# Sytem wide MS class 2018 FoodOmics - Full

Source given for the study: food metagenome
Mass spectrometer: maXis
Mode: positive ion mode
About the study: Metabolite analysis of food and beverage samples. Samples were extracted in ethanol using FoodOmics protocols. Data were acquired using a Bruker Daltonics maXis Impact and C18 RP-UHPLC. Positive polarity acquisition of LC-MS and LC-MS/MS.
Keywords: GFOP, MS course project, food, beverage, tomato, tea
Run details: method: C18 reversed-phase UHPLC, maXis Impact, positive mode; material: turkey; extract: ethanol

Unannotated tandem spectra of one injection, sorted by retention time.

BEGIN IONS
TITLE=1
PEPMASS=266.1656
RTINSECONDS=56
209.1283 100
251.1389 28
109.0754 25
151.0860 11
210.1303 4
211.0261 4
101.0591 4
129.1016 3
193.0176 3
120.0792 3
146.0581 2
END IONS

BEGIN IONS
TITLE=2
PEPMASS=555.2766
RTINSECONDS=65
555.2764 100
213.0858 46
312.1536 33
310.1404 27
458.2248 23
381.2130 17
185.0936 15
409.2056 13
313.1534 10
383.1951 7
171.1115 7
480.2419 7
410.2007 6
126.0564 6
207.1137 6
70.0670 6
284.1629 5
238.1486 5
END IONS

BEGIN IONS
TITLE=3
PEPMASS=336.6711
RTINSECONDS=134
170.0914 100
136.0751 95
124.0867 78
281.1241 26
299.1349 21
119.0483 17
91.0555 16
183.1487 16
235.1196 12
70.0669 12
137.0797 11
147.0427 10
171.0938 9
263.1154 9
125.0886 7
109.0753 7
190.0969 6
253.1302 6
END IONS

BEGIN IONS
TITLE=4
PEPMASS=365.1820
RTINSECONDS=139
124.0867 100
136.0751 85
227.1136 50
119.0479 20
91.0540 18
356.1559 17
281.1229 16
183.1490 14
235.1193 14
147.0431 11
70.0662 10
263.1136 7
125.0888 7
253.1278 7
180.0769 6
137.0789 6
338.1448 6
264.0996 5
END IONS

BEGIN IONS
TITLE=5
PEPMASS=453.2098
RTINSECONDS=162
120.0802 100
177.1014 71
343.2099 29
255.1467 27
175.1188 22
205.0959 15
178.1047 13
272.1731 10
121.0827 9
212.1387 7
359.1167 7
288.0838 7
256.1432 7
169.0945 6
140.0784 5
244.0907 5
136.0739 5
344.2165 5
END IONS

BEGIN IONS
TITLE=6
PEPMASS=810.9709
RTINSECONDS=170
188.0907 100
170.0804 64
138.0540 48
218.0642 25
608.2275 22
128.0690 21
168.0642 19
421.1424 19
126.0545 15
405.1497 11
204.0860 11
189.0936 9
171.0833 7
200.0541 7
146.0808 7
423.1642 6
422.1476 6
186.0763 5
END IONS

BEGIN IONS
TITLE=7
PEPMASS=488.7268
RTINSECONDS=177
120.0800 100
255.1441 32
343.2086 32
129.1003 13
458.2352 13
175.1185 11
177.0990 11
205.0956 10
288.0789 10
110.0684 9
187.1055 8
121.0796 7
344.2078 7
127.0858 7
201.1223 6
158.0892 6
244.0946 6
182.0800 6
END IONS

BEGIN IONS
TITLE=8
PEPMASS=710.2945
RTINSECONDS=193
360.1526 100
120.0790 43
431.1891 41
259.1039 36
262.1013 32
231.1108 30
147.0746 29
378.1636 27
361.1577 25
277.1174 22
288.1167 20
334.1361 14
435.1845 13
379.1659 12
333.1411 12
432.1936 11
221.1279 11
350.1673 9
END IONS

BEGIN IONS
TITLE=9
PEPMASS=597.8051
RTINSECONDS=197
556.3156 100
169.1306 37
203.0995 34
557.3214 26
231.0952 20
539.2946 16
155.0800 14
197.1259 14
384.6993 13
127.0840 12
385.2061 10
308.1699 9
185.0927 9
442.2740 8
381.1721 7
140.0682 7
86.0962 6
328.1487 6
END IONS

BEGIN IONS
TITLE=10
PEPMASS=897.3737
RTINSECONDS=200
897.3739 100
214.1165 67
553.2253 50
345.1573 32
186.1217 32
684.2587 29
517.2039 26
647.2792 23
386.1647 22
879.3605 22
251.1039 20
432.1847 19
546.2250 17
535.2167 16
748.3211 15
303.1270 14
666.2637 14
434.1663 13
END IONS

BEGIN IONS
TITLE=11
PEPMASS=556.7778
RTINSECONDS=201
185.1627 100
156.0749 78
257.1216 67
86.0961 63
213.1576 34
110.0700 21
239.1096 20
413.2087 16
186.1670 14
201.1196 14
129.1007 13
258.1254 11
229.1143 11
200.1374 10
260.0845 9
290.0959 9
213.0870 9
328.1082 7
END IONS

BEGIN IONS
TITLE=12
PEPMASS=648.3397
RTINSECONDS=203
129.1006 100
648.3386 45
187.1397 40
120.0800 26
215.1354 24
203.1002 24
326.1668 20
244.1263 15
473.2313 15
197.1261 15
344.1784 14
86.0953 14
595.8179 13
308.1546 13
200.1364 12
219.1288 12
586.3117 12
302.1614 11
END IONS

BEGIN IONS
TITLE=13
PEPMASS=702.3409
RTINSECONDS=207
555.2717 100
702.3384 99
556.2734 58
245.1244 57
217.1300 49
310.1364 27
458.2191 23
213.0847 21
312.1505 20
557.2734 18
120.0788 17
528.2768 16
457.2002 16
409.2056 15
627.3067 13
480.2375 12
381.2063 11
246.1271 11
END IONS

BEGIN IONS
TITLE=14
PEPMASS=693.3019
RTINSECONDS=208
288.1152 100
293.1106 30
265.1136 17
136.0744 16
401.2013 12
289.1198 11
213.0845 10
691.3350 8
294.1104 7
406.1897 6
585.8060 6
586.3031 6
200.1357 6
70.0661 6
337.1824 6
211.1402 5
290.1164 5
586.8093 4
END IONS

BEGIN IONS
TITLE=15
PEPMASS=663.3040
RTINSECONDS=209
628.3341 100
629.3384 35
175.1164 25
202.0803 19
145.0590 18
386.1621 18
368.1512 15
285.1172 14
303.1248 13
155.0786 12
531.2838 10
517.2021 10
361.1796 9
136.0750 9
341.1398 9
611.3110 8
159.0733 8
342.1371 8
END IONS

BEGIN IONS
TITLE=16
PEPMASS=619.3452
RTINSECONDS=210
169.0953 100
337.1835 89
539.9998 80
129.1001 79
141.1006 75
576.3073 51
408.2187 47
240.1315 33
266.1459 33
477.9840 28
297.1883 26
558.0106 23
397.2023 21
505.2715 19
299.1314 19
455.9817 18
70.0652 17
234.1418 16
END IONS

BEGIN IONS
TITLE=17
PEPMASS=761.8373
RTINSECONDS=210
761.8373 100
136.0729 82
104.0518 56
86.0955 52
133.0596 52
296.1203 40
171.1103 37
267.1049 30
595.2766 26
189.0678 22
261.0890 21
110.0701 21
318.1034 21
431.1910 20
237.1204 19
302.1443 19
696.3179 18
753.3300 18
END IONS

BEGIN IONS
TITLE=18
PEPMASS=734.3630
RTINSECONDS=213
521.2542 100
211.1409 56
183.1466 55
311.1192 54
522.2574 32
186.1210 26
214.1147 21
374.2026 19
136.0737 15
311.1662 14
312.1217 9
212.1438 7
184.1493 7
734.3593 6
424.2488 6
169.0945 6
523.2588 6
424.2073 5
END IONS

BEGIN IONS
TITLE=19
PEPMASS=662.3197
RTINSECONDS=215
587.7808 100
217.1304 90
588.2845 62
120.0791 59
213.0824 46
310.1711 46
245.1246 37
147.1105 36
588.7886 30
312.1518 29
136.0730 27
539.2551 24
129.1001 22
70.0656 21
425.1986 19
310.1325 16
383.1876 15
342.1714 15
END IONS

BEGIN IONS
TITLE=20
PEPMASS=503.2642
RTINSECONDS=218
231.0936 100
259.0889 62
86.0957 29
245.1826 29
241.0778 26
213.0832 23
195.0726 22
102.0535 19
167.0775 19
132.0992 11
215.1353 11
260.0924 10
232.0956 9
129.0990 9
84.0433 8
246.1843 7
197.1244 7
129.0639 6
END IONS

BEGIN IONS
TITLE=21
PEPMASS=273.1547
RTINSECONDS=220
105.0678 100
213.1346 77
273.1547 55
255.1441 33
214.1387 9
109.0737 9
151.0834 6
103.0528 5
106.0712 5
256.1463 4
79.0548 2
227.1478 2
END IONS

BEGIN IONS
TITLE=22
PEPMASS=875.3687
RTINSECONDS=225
556.2161 100
457.1482 95
669.2993 58
557.2216 29
342.1215 27
875.3668 24
528.2203 20
670.3018 18
458.1534 18
800.3311 16
641.3030 11
801.3459 10
185.0890 9
538.2094 8
310.1684 8
328.1777 7
344.1414 7
213.0824 6
END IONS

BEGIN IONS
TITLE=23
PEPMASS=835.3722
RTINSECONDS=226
186.1198 100
214.1141 73
628.3304 56
629.3321 19
345.1525 18
791.3925 15
361.1761 13
175.1146 13
835.3721 13
215.1168 12
169.0930 11
141.0986 10
187.1224 9
792.3897 8
104.0511 7
432.1852 6
728.8177 6
729.3159 6
END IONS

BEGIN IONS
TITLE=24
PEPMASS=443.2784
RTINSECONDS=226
171.1087 100
181.0935 85
187.1398 58
199.1028 46
129.1005 27
215.1338 20
86.0952 17
312.1878 15
197.1252 15
245.1813 14
443.2810 14
294.1768 14
120.0792 13
84.0791 13
70.0643 12
153.0999 10
182.0959 10
102.0523 9
END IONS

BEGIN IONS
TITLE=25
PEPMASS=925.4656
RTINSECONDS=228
925.4636 100
800.9138 31
588.2856 26
312.1844 24
800.4145 21
673.3668 20
744.3696 18
687.3336 17
110.0663 16
734.8655 15
687.8320 15
678.3312 14
294.1747 14
743.8737 13
588.7926 12
683.3217 12
915.9628 12
915.4592 10
END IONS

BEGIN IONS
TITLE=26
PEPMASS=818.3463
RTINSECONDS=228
556.2162 100
457.1491 85
528.2227 37
342.1270 31
818.3445 30
669.2994 28
557.2181 24
458.1519 22
816.3807 15
213.0824 14
670.2985 12
185.0892 11
441.1880 10
201.1209 9
215.0982 8
439.1332 8
245.1246 7
344.1337 7
END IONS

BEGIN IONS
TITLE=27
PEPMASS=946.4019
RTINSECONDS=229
627.2508 100
342.1237 68
740.3332 65
441.1895 44
946.4048 43
628.2571 40
528.1833 29
871.3737 24
741.3353 22
554.2724 20
599.2563 17
872.3696 14
227.0999 14
413.1917 11
343.1277 11
742.3345 10
760.3407 10
529.1901 9
END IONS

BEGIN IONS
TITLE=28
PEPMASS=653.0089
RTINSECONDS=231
143.1147 100
244.1599 91
568.3342 60
325.1803 56
171.1090 56
337.1446 50
493.1962 44
346.1489 37
110.0682 36
183.1459 35
358.1998 32
639.3705 32
465.2023 31
70.0648 31
356.1372 28
227.0966 28
129.0996 28
341.1772 26
END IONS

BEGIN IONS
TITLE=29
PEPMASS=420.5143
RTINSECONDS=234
170.0559 100
156.0732 72
159.0872 65
132.0775 51
129.0993 35
110.0695 23
130.0612 19
84.0795 15
104.0508 13
86.0947 12
185.0500 12
342.1495 11
142.0610 11
358.1646 11
325.1228 11
240.1276 9
171.0659 9
144.0778 8
END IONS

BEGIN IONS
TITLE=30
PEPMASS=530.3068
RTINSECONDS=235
229.1133 100
201.1190 55
86.0952 48
342.1951 43
189.1189 21
199.1762 18
227.1682 12
230.1149 11
202.1225 9
314.1995 6
296.1896 6
343.1941 5
183.1072 5
120.0779 5
302.2011 4
156.0978 3
297.1783 3
190.1195 2
END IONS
